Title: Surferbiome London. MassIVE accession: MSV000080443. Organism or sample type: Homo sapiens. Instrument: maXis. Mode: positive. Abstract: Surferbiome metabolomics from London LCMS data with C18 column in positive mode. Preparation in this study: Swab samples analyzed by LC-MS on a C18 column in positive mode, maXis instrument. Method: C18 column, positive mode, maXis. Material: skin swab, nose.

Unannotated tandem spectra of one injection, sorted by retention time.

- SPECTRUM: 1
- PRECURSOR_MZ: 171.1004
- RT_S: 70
Product m/z | Relative intensity [%]
:--- | :---
171.0993 | 100
131.0319 | 60
161.1373 | 56
153.1268 | 55
97.1043 | 50
114.0943 | 50
135.0835 | 50
153.0884 | 48
107.0448 | 47
93.0703 | 46
125.0579 | 44
143.1178 | 43
127.0823 | 42
97.0240 | 41
99.0414 | 39
122.0178 | 39
107.0850 | 38
139.0443 | 38

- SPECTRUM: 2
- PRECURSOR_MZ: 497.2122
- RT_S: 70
Product m/z | Relative intensity [%]
:--- | :---
337.1047 | 100
338.1070 | 21
261.1073 | 13
247.0513 | 8
365.1379 | 8
97.0259 | 8
239.1298 | 7
183.1004 | 7
337.1615 | 7
403.1515 | 6
343.1078 | 6
339.1142 | 6
375.0921 | 6
459.1064 | 6
167.1063 | 5
367.1462 | 5
303.0768 | 5
181.0725 | 5

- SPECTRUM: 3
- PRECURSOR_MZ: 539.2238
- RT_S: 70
Product m/z | Relative intensity [%]
:--- | :---
337.1056 | 100
225.1092 | 40
338.1111 | 30
365.1341 | 20
149.0601 | 15
93.0706 | 14
227.0790 | 11
241.1104 | 11
300.9522 | 10
167.0343 | 10
177.0586 | 10
364.0865 | 10
190.1031 | 10
241.1598 | 9
379.1028 | 9
366.1456 | 9
211.1279 | 9
224.0993 | 9

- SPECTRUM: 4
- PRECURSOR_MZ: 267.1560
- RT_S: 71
Product m/z | Relative intensity [%]
:--- | :---
267.1553 | 100
189.1232 | 18
153.0530 | 17
226.1035 | 17
257.0836 | 17
202.0909 | 16
244.0268 | 16
119.8623 | 16
214.9373 | 16
255.0669 | 16
124.0330 | 15
155.1406 | 15
139.0537 | 15
132.1012 | 14
159.0948 | 14
83.0952 | 14
249.1545 | 14
133.0947 | 13

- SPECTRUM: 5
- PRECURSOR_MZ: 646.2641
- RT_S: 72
Product m/z | Relative intensity [%]
:--- | :---
149.0599 | 100
337.1031 | 51
150.0626 | 46
315.1224 | 45
332.1526 | 37
491.0731 | 18
315.9774 | 17
333.1911 | 17
333.1512 | 16
403.1435 | 16
489.1104 | 15
369.0951 | 15
277.0389 | 13
609.0688 | 13
106.0373 | 13
488.0954 | 13
326.9866 | 13
324.0636 | 13

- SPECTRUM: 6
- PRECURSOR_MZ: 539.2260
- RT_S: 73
Product m/z | Relative intensity [%]
:--- | :---
337.1060 | 100
225.1082 | 56
338.1053 | 50
365.1378 | 38
181.0485 | 17
207.1036 | 16
149.0537 | 14
343.1116 | 14
196.0638 | 14
250.0819 | 13
322.8017 | 13
501.1814 | 13
143.9555 | 12
422.1451 | 12
339.1111 | 12
330.9996 | 12
363.0063 | 12
409.1366 | 12

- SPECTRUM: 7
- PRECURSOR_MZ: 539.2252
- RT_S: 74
Product m/z | Relative intensity [%]
:--- | :---
337.1060 | 100
225.1099 | 41
338.1092 | 24
226.1107 | 13
403.0880 | 11
173.9225 | 8
365.1370 | 8
315.1296 | 8
139.0421 | 8
419.1000 | 8
263.1140 | 7
443.1354 | 7
217.0820 | 7
296.1098 | 7
339.1467 | 7
163.0786 | 7
280.9305 | 6
317.0775 | 6

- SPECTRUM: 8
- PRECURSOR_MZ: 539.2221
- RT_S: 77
Product m/z | Relative intensity [%]
:--- | :---
337.1040 | 100
338.1061 | 42
225.1098 | 36
365.1361 | 17
226.1141 | 14
295.0946 | 13
225.1436 | 12
208.0975 | 12
429.0879 | 12
235.0620 | 11
149.0585 | 10
239.1268 | 10
130.1278 | 10
199.0253 | 10
507.4847 | 9
329.1238 | 9
397.0206 | 9
164.9318 | 9

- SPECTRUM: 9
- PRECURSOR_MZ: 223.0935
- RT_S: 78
Product m/z | Relative intensity [%]
:--- | :---
223.0941 | 100
194.9962 | 29
167.0445 | 29
164.0546 | 23
201.0775 | 23
138.0615 | 22
183.1030 | 21
193.0690 | 21
209.0878 | 21
187.1001 | 21
163.0099 | 20
176.1445 | 20
205.0802 | 20
180.9547 | 20
120.0778 | 20
95.0893 | 19
149.0924 | 18
141.0839 | 17

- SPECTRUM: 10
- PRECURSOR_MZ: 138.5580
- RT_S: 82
Product m/z | Relative intensity [%]
:--- | :---
128.0546 | 100
88.0207 | 96
111.0428 | 86
93.0328 | 78
120.0213 | 78
95.0817 | 72
122.0201 | 71
91.1116 | 62
121.0974 | 59
94.0629 | 58
112.0462 | 57
121.0427 | 55
103.0416 | 42

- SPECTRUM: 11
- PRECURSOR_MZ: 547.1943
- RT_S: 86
Product m/z | Relative intensity [%]
:--- | :---
337.1048 | 100
338.1064 | 34
233.0785 | 30
339.1120 | 7
336.9943 | 5
230.0938 | 5
233.1312 | 4
179.0031 | 4
205.1035 | 4
340.1252 | 4
174.0118 | 4
245.0966 | 4
309.0658 | 4
267.1278 | 4
209.0768 | 4
238.8967 | 4
336.7426 | 4
199.0733 | 3

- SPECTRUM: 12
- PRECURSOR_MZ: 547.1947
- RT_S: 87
Product m/z | Relative intensity [%]
:--- | :---
337.1056 | 100
233.0786 | 25
338.1082 | 20
339.1091 | 4
121.0253 | 3
320.0935 | 3
149.0636 | 3
409.1532 | 3
121.9016 | 3
175.8389 | 3
337.1605 | 3
365.1282 | 3
311.0433 | 3
334.0921 | 3
245.0716 | 3
302.0917 | 3
474.2912 | 2
105.0287 | 2

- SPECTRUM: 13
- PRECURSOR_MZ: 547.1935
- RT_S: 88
Product m/z | Relative intensity [%]
:--- | :---
337.1043 | 100
338.1062 | 27
233.0789 | 12
339.1088 | 7
365.1383 | 4
234.0779 | 4
337.1765 | 3
338.1833 | 3
453.1421 | 3
261.1091 | 3
340.1333 | 3
295.0197 | 3
274.1748 | 3
263.0464 | 3
190.9264 | 3
259.0478 | 3
338.1554 | 2
149.0600 | 2

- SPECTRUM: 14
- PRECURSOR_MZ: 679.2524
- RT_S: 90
Product m/z | Relative intensity [%]
:--- | :---
365.1367 | 100
337.1058 | 78
366.1392 | 29
338.1066 | 17
365.1872 | 12
339.1158 | 9
164.0880 | 5
261.8742 | 5
247.0891 | 5
338.1481 | 5
503.0883 | 5
328.9814 | 5
176.8605 | 4
345.1253 | 4
367.1472 | 4
163.9073 | 4
337.1740 | 4
363.1696 | 4

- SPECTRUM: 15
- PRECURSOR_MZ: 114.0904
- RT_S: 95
Product m/z | Relative intensity [%]
:--- | :---
114.0901 | 100
97.0633 | 9
100.9458 | 9
112.1073 | 9
85.0639 | 9
97.0456 | 8
97.0868 | 7
96.0807 | 7

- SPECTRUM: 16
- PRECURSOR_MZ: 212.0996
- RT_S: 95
Product m/z | Relative intensity [%]
:--- | :---
149.0595 | 100
105.0319 | 55
150.0634 | 20
195.0680 | 10
210.0810 | 7
153.0926 | 6
112.9508 | 6
101.0257 | 6
131.0842 | 6
107.0475 | 5
106.0342 | 5
135.1137 | 5
150.0043 | 5
85.1042 | 5
163.0356 | 5
196.1057 | 5
105.0567 | 5
135.0860 | 5

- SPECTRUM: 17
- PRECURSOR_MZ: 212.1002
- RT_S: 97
Product m/z | Relative intensity [%]
:--- | :---
149.0590 | 100
105.0326 | 23
150.0622 | 21
106.0348 | 8
212.0987 | 6
189.0332 | 5
107.0839 | 4
85.0602 | 4
188.0342 | 4
148.8428 | 4
169.0878 | 4
118.1385 | 4
178.0627 | 4
193.1273 | 4
195.0992 | 4
202.1108 | 4
192.0707 | 4
139.0867 | 3

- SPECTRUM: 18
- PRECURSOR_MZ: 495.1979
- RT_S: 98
Product m/z | Relative intensity [%]
:--- | :---
337.1029 | 100
338.1076 | 24
185.0805 | 11
149.0609 | 7
240.0836 | 7
283.1496 | 7
338.1623 | 7
185.1260 | 7
295.1149 | 7
233.0760 | 6
232.9971 | 6
367.1157 | 6
154.0703 | 6
181.0671 | 6
442.1354 | 6
426.6741 | 6
467.0283 | 6
436.0872 | 5

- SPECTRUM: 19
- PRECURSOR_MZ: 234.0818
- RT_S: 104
Product m/z | Relative intensity [%]
:--- | :---
234.0797 | 100
199.0971 | 40
157.0865 | 37
95.0856 | 26
105.0339 | 26
109.1011 | 25
142.1250 | 25
106.0354 | 25
217.1039 | 25
103.0497 | 25
209.0709 | 24
161.1173 | 24
215.1008 | 24
217.1435 | 23
101.0536 | 22
140.0731 | 22
122.1058 | 22
112.0883 | 22

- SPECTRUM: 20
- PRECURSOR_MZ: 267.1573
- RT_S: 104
Product m/z | Relative intensity [%]
:--- | :---
267.1611 | 100
249.1463 | 34
123.0798 | 28
202.0205 | 28
139.0738 | 25
192.0625 | 25
265.0571 | 23
203.0276 | 23
101.0576 | 20
127.0735 | 20
249.1086 | 20
219.0635 | 20
136.0604 | 19
210.0983 | 19
180.1110 | 19
215.1533 | 19
248.9957 | 19
142.0587 | 19

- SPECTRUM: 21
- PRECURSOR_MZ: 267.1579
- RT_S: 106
Product m/z | Relative intensity [%]
:--- | :---
267.1552 | 100
251.2089 | 44
129.0915 | 42
139.0516 | 37
195.0660 | 36
114.0903 | 34
161.0971 | 34
249.1557 | 32
107.0819 | 31
209.0825 | 31
224.1324 | 30
209.1917 | 27
113.0417 | 27
175.1069 | 26
245.0070 | 26
137.0220 | 26
207.0953 | 26
251.1207 | 26

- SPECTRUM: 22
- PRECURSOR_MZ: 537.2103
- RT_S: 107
Product m/z | Relative intensity [%]
:--- | :---
337.1048 | 100
365.1405 | 33
338.1096 | 17
223.0915 | 13
225.1098 | 13
226.1143 | 12
339.1094 | 9
140.8530 | 8
317.1273 | 7
256.0652 | 7
251.1144 | 7
225.0679 | 7
261.2057 | 7
293.2233 | 7
210.0926 | 7
207.1068 | 6
283.0838 | 6
283.1908 | 6

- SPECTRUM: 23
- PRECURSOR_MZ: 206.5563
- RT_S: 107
Product m/z | Relative intensity [%]
:--- | :---
187.0997 | 100
151.0744 | 95
171.1003 | 85
169.0820 | 82
195.0613 | 64
189.0842 | 58
123.0823 | 49
169.1005 | 46
147.0466 | 45
153.0877 | 45
163.0762 | 44
143.1031 | 41
149.1122 | 41
99.0831 | 40
159.1026 | 40
105.0319 | 39
169.0873 | 39
187.0761 | 39

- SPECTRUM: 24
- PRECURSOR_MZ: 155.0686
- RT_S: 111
Product m/z | Relative intensity [%]
:--- | :---
109.0967 | 100
155.0707 | 100
81.0727 | 75
142.0418 | 71
113.9606 | 62
95.0845 | 61
145.0211 | 60
137.0574 | 59
111.0417 | 57
97.0621 | 51
81.0333 | 50
127.0733 | 50
101.0615 | 49
88.9087 | 48
109.0656 | 47
99.0789 | 40
131.9687 | 38
139.0795 | 38

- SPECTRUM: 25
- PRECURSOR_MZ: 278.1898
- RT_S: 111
Product m/z | Relative intensity [%]
:--- | :---
278.1913 | 100
233.1321 | 59
167.1036 | 54
205.0973 | 41
155.0811 | 38
116.0296 | 37
243.1208 | 36
105.0704 | 30
217.0664 | 30
132.1035 | 27
185.0475 | 27
259.0717 | 27
117.0713 | 26
259.1851 | 25
263.0718 | 25
195.0268 | 24
234.0692 | 24
165.0874 | 24

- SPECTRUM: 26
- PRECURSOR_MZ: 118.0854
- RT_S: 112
Product m/z | Relative intensity [%]
:--- | :---
118.0866 | 100
99.0439 | 24
107.0201 | 7
82.8471 | 2

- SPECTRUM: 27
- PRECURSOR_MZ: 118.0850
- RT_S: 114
Product m/z | Relative intensity [%]
:--- | :---
118.0838 | 100
82.0692 | 31
91.0528 | 23

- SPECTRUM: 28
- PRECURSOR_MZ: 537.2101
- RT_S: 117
Product m/z | Relative intensity [%]
:--- | :---
337.1053 | 100
225.1083 | 22
338.1088 | 21
307.1219 | 7
223.0941 | 6
260.0853 | 5
279.1263 | 5
262.8399 | 5
260.2776 | 5
233.0772 | 4
308.1853 | 4
253.1163 | 4
276.1497 | 4
127.0734 | 4
237.0747 | 4
231.1258 | 4
428.1949 | 4
335.1353 | 4

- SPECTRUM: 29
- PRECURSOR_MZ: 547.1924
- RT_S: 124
Product m/z | Relative intensity [%]
:--- | :---
337.1041 | 100
338.1096 | 29
233.0782 | 24
365.1420 | 12
300.1147 | 11
246.1397 | 10
285.1718 | 10
290.1096 | 8
243.0495 | 8
339.1939 | 8
269.1192 | 8
233.0396 | 8
221.1364 | 8
262.1988 | 8
315.1016 | 8
267.0915 | 7
445.1667 | 7
140.0399 | 7

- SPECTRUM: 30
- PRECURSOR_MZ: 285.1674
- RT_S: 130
Product m/z | Relative intensity [%]
:--- | :---
285.1682 | 100
267.1547 | 59
112.0839 | 37
251.1286 | 36
283.1559 | 27
178.1156 | 25
231.0987 | 24
227.0941 | 24
226.0967 | 24
261.0653 | 23
123.0829 | 23
89.0569 | 22
247.9865 | 22
143.1077 | 22
221.0567 | 22
134.0906 | 21
233.1270 | 21
133.0826 | 21

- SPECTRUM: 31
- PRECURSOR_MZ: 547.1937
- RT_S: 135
Product m/z | Relative intensity [%]
:--- | :---
337.1043 | 100
233.0774 | 14
338.1078 | 12
251.1267 | 11
163.0766 | 11
149.0586 | 10
299.1493 | 9
197.0791 | 9
307.1128 | 9
323.1429 | 8
269.1879 | 8
365.1323 | 8
284.1614 | 7
313.1711 | 7
388.1315 | 7
260.0853 | 6
311.1096 | 6
258.1111 | 6

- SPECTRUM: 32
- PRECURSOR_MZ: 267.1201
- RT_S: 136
Product m/z | Relative intensity [%]
:--- | :---
267.1194 | 100
209.0802 | 45
113.0627 | 31
209.1119 | 31
145.1002 | 29
181.0646 | 29
176.0339 | 24
113.0923 | 23
215.1269 | 22
105.0713 | 22
163.0836 | 22
151.0700 | 22
112.0840 | 21
216.0405 | 21
228.0897 | 21
208.1262 | 20
249.1506 | 20
200.0635 | 20

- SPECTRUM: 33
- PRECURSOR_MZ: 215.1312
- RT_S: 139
Product m/z | Relative intensity [%]
:--- | :---
179.0702 | 100
102.0526 | 85
153.0939 | 78
151.1091 | 73
193.0831 | 69
133.0958 | 66
199.0948 | 63
111.0821 | 60
179.0999 | 58
199.1432 | 58
141.0534 | 57
181.0882 | 56
109.0991 | 55
137.0934 | 52
161.0465 | 50
168.0724 | 50
85.0400 | 48
127.1038 | 48

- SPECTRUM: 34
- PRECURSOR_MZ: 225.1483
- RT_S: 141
Product m/z | Relative intensity [%]
:--- | :---
163.1116 | 100
181.0463 | 83
123.1198 | 74
179.1059 | 65
209.0766 | 59
111.0762 | 52
87.0443 | 48
97.0260 | 47
160.1045 | 47
208.1320 | 47
82.0278 | 44
96.0611 | 44
127.1071 | 44
129.1005 | 44
187.0107 | 43
161.0668 | 42
163.0616 | 42
123.0457 | 42

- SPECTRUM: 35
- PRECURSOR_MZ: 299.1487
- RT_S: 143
Product m/z | Relative intensity [%]
:--- | :---
299.1469 | 100
281.1352 | 56
283.1718 | 55
263.1751 | 48
219.2280 | 44
257.2431 | 42
263.1312 | 41
297.1423 | 39
95.0490 | 37
253.1024 | 37
109.0677 | 36
191.1048 | 35
297.1604 | 35
99.0428 | 34
153.0890 | 34
223.0958 | 33
239.1372 | 33
165.0900 | 31

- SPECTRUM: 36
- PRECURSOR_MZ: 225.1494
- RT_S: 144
Product m/z | Relative intensity [%]
:--- | :---
209.1528 | 100
123.0787 | 89
123.1149 | 66
207.1371 | 66
207.1032 | 64
124.1194 | 62
105.0652 | 56
181.0455 | 55
111.0816 | 50
151.1130 | 50
109.0666 | 46
147.0752 | 45
209.1110 | 39
140.0433 | 35
181.1277 | 34
156.0631 | 34
137.0954 | 33
85.0326 | 32

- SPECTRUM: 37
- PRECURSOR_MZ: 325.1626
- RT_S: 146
Product m/z | Relative intensity [%]
:--- | :---
325.1640 | 100
323.1440 | 67
135.0836 | 38
306.1664 | 37
151.0733 | 31
155.1036 | 28
309.0935 | 24
181.0540 | 18
193.1329 | 18
187.1292 | 17
303.0667 | 17
91.0547 | 17
165.1260 | 17
285.0972 | 17
286.1757 | 16
308.1623 | 16
139.0726 | 16
176.0999 | 16

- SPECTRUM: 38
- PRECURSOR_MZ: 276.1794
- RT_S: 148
Product m/z | Relative intensity [%]
:--- | :---
241.1451 | 100
259.1586 | 85
223.1366 | 55
225.1475 | 49
241.1074 | 47
260.1491 | 46
243.1210 | 41
163.1104 | 41
115.0733 | 38
97.0985 | 37
239.1762 | 36
155.0838 | 33
205.1250 | 33
132.1006 | 32
153.0965 | 31
261.1395 | 31
243.1575 | 31
193.0777 | 31

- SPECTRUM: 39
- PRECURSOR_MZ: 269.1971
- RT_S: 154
Product m/z | Relative intensity [%]
:--- | :---
269.1961 | 100
112.0855 | 52
233.1162 | 19
211.1043 | 13
149.0619 | 13
250.1087 | 11
119.0824 | 11
177.0508 | 11
251.1720 | 11
225.1034 | 9
253.1356 | 9
208.1463 | 9
259.1104 | 9
193.1245 | 8
111.0783 | 8
149.0999 | 8
153.0925 | 8
208.1062 | 8

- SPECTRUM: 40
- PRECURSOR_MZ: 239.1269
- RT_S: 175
Product m/z | Relative intensity [%]
:--- | :---
163.0747 | 100
163.0363 | 88
221.1152 | 78
239.1290 | 76
164.0789 | 63
153.0885 | 60
223.1359 | 57
203.1027 | 54
195.1195 | 48
191.0445 | 42
129.0892 | 39
97.0985 | 38
181.0846 | 38
194.1093 | 37
107.0469 | 37
183.0925 | 36
222.1132 | 36
85.0272 | 35

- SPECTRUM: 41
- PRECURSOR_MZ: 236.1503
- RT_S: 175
Product m/z | Relative intensity [%]
:--- | :---
173.1196 | 100
218.1200 | 80
219.2076 | 65
219.0987 | 58
201.1127 | 52
174.1270 | 49
219.1458 | 48
156.0706 | 47
224.0787 | 47
173.1422 | 47
155.1057 | 46
149.0975 | 43
179.0827 | 42
156.1054 | 41
215.0629 | 41
219.0741 | 41
144.8561 | 41
171.1027 | 40

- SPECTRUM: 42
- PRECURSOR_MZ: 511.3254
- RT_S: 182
Product m/z | Relative intensity [%]
:--- | :---
267.1573 | 100
181.0500 | 24
268.1594 | 18
343.1034 | 5
182.0517 | 3
283.0823 | 2
151.0382 | 2
265.1448 | 2

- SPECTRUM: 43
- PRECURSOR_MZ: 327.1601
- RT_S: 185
Product m/z | Relative intensity [%]
:--- | :---
311.1266 | 100
309.2076 | 85
325.1624 | 79
137.0589 | 77
169.1220 | 68
293.2108 | 67
237.0912 | 66
325.1956 | 66
309.1667 | 63
163.0721 | 61
147.0777 | 59
149.0934 | 59
133.0637 | 58
273.1809 | 57
161.0961 | 56
291.1009 | 55
137.0951 | 54
293.1871 | 54

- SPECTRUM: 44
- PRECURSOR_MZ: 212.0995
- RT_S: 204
Product m/z | Relative intensity [%]
:--- | :---
149.0594 | 100
105.0331 | 43
150.0617 | 16
106.0383 | 6
193.0805 | 3
167.1027 | 3
135.1160 | 2
193.1571 | 2

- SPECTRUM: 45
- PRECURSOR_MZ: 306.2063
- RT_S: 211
Product m/z | Relative intensity [%]
:--- | :---
306.2074 | 100
288.1970 | 18
289.1805 | 18
271.1783 | 13
291.1606 | 13
134.0943 | 12
277.1385 | 11
287.1595 | 11
152.1201 | 10
225.1423 | 10
98.0922 | 10
269.1952 | 9
241.0798 | 9
146.0717 | 9
155.0516 | 9
245.0809 | 9
125.0581 | 9
162.1484 | 9

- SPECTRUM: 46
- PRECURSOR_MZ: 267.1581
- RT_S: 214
Product m/z | Relative intensity [%]
:--- | :---
267.1560 | 100
173.1302 | 20
250.1059 | 17
251.1656 | 14
147.0827 | 14
121.1019 | 13
225.1128 | 12
251.1288 | 12
230.1512 | 12
108.0866 | 11
105.0369 | 11
159.0852 | 11
145.1000 | 11
249.0703 | 11
152.0752 | 10
202.1337 | 10
123.0793 | 10
231.1421 | 10

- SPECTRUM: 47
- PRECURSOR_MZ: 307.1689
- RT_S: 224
Product m/z | Relative intensity [%]
:--- | :---
131.0477 | 100
291.1924 | 91
187.1140 | 84
177.0535 | 65
133.0620 | 64
289.1744 | 60
107.0475 | 58
213.1296 | 58
95.0499 | 56
173.0949 | 55
105.0694 | 53
249.1122 | 47
305.1759 | 45
290.2165 | 42
110.0916 | 40
123.0830 | 39
197.1705 | 38
123.0389 | 35

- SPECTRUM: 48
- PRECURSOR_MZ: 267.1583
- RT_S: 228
Product m/z | Relative intensity [%]
:--- | :---
267.1548 | 100
249.1489 | 40
129.0575 | 40
165.0916 | 36
207.0979 | 35
209.1194 | 35
107.0839 | 33
236.0872 | 33
249.1786 | 33
189.1330 | 30
201.1031 | 27
111.0813 | 25
111.0426 | 25
250.1743 | 25
167.1033 | 25
189.0946 | 25
251.2004 | 25
206.0994 | 24

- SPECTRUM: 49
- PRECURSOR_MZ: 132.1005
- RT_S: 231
Product m/z | Relative intensity [%]
:--- | :---
132.1006 | 100
86.0941 | 45
96.0845 | 12
113.9628 | 9
114.1050 | 7
123.1513 | 4

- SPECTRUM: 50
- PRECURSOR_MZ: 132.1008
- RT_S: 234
Product m/z | Relative intensity [%]
:--- | :---
132.1016 | 100
86.0935 | 58
86.1160 | 18
113.0628 | 16
83.8964 | 12
113.9629 | 10
87.0963 | 10
121.9060 | 3

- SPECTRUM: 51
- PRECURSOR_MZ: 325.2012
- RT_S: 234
Product m/z | Relative intensity [%]
:--- | :---
306.2060 | 100
307.1922 | 97
291.1574 | 88
309.1694 | 85
209.1544 | 76
323.1816 | 76
291.1970 | 74
325.1981 | 70
125.0581 | 69
147.0802 | 68
165.1254 | 60
185.1120 | 60
305.1390 | 60
83.0482 | 59
183.1000 | 53
171.0815 | 51
227.1370 | 49
205.1262 | 49

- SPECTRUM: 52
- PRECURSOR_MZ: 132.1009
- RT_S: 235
Product m/z | Relative intensity [%]
:--- | :---
132.1017 | 100
86.0952 | 52
114.0924 | 13
113.9563 | 12
87.0981 | 11

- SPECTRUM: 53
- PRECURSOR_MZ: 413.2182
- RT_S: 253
Product m/z | Relative intensity [%]
:--- | :---
227.1264 | 100
361.2342 | 88
209.1181 | 79
411.2325 | 79
109.0998 | 78
395.2447 | 76
381.2254 | 75
143.1068 | 70
167.1065 | 70
183.0996 | 65
167.0708 | 63
121.0985 | 62
269.1323 | 62
375.2564 | 62
377.2389 | 61
210.1547 | 60
377.2728 | 59
379.2538 | 59

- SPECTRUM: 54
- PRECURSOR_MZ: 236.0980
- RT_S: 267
Product m/z | Relative intensity [%]
:--- | :---
236.0971 | 100
125.0984 | 17
107.0407 | 14
183.0843 | 14
162.0571 | 14
99.0414 | 14
171.0298 | 13
93.0649 | 12
186.9915 | 12
215.0365 | 12
199.1571 | 12
126.0983 | 12
177.1221 | 11
233.0670 | 11
121.0995 | 11
165.9955 | 11
171.1001 | 11
105.0347 | 11

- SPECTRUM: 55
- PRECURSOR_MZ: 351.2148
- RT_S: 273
Product m/z | Relative intensity [%]
:--- | :---
351.2143 | 100
183.0978 | 12
293.1720 | 9
349.2020 | 9
167.1373 | 9
273.1783 | 8
294.1667 | 7
333.2998 | 7
127.1138 | 6
203.0785 | 6
195.0020 | 6
225.1035 | 6
195.1005 | 6
266.2056 | 6
331.1583 | 5
107.0852 | 5
123.1094 | 5
141.1013 | 5

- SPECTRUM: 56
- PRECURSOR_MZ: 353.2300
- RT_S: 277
Product m/z | Relative intensity [%]
:--- | :---
353.2284 | 100
351.2136 | 42
95.0836 | 42
337.1964 | 29
181.0807 | 28
335.2156 | 26
335.1907 | 25
177.0535 | 23
243.0498 | 21
258.7503 | 21
113.0606 | 20
333.1624 | 20
168.1874 | 20
209.1107 | 20
203.1031 | 19
302.1780 | 19
322.1477 | 19
109.0761 | 19

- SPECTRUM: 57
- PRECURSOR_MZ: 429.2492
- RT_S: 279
Product m/z | Relative intensity [%]
:--- | :---
427.2284 | 100
395.2760 | 72
307.1881 | 61
411.2304 | 61
227.1245 | 58
396.2797 | 52
429.2462 | 52
271.1123 | 49
164.0777 | 45
175.1146 | 43
412.2324 | 42
109.1010 | 39
217.1442 | 38
413.2425 | 38
223.1293 | 37
107.0827 | 37
375.2080 | 35
271.1537 | 35

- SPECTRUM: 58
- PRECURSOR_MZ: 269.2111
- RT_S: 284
Product m/z | Relative intensity [%]
:--- | :---
251.2021 | 100
125.0942 | 80
97.0998 | 74
135.1160 | 65
253.1778 | 56
252.2084 | 50
107.0840 | 43
253.1375 | 42
95.0429 | 41
141.0889 | 41
187.1086 | 41
183.0817 | 39
113.0585 | 38
215.1843 | 38
123.0411 | 38
251.1638 | 38
121.0981 | 35
127.1067 | 35

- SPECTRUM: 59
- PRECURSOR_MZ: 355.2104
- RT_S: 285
Product m/z | Relative intensity [%]
:--- | :---
167.1075 | 100
107.0843 | 50
193.1250 | 42
353.2317 | 37
353.0992 | 36
165.0878 | 31
337.2329 | 30
337.1962 | 25
353.2660 | 22
257.1505 | 21
230.1023 | 21
319.1848 | 21
233.1518 | 21
125.0690 | 20
91.0527 | 20
277.1687 | 20
153.1292 | 19
125.0979 | 19

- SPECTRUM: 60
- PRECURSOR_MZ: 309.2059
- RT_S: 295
Product m/z | Relative intensity [%]
:--- | :---
291.1979 | 100
95.0850 | 89
179.1439 | 82
185.1262 | 75
273.1838 | 75
117.0680 | 72
137.0954 | 70
227.1612 | 70
149.0968 | 64
179.1013 | 64
307.1465 | 62
293.2068 | 61
292.1990 | 61
309.2076 | 57
99.0771 | 53
237.0565 | 52
275.2027 | 52
163.1370 | 51
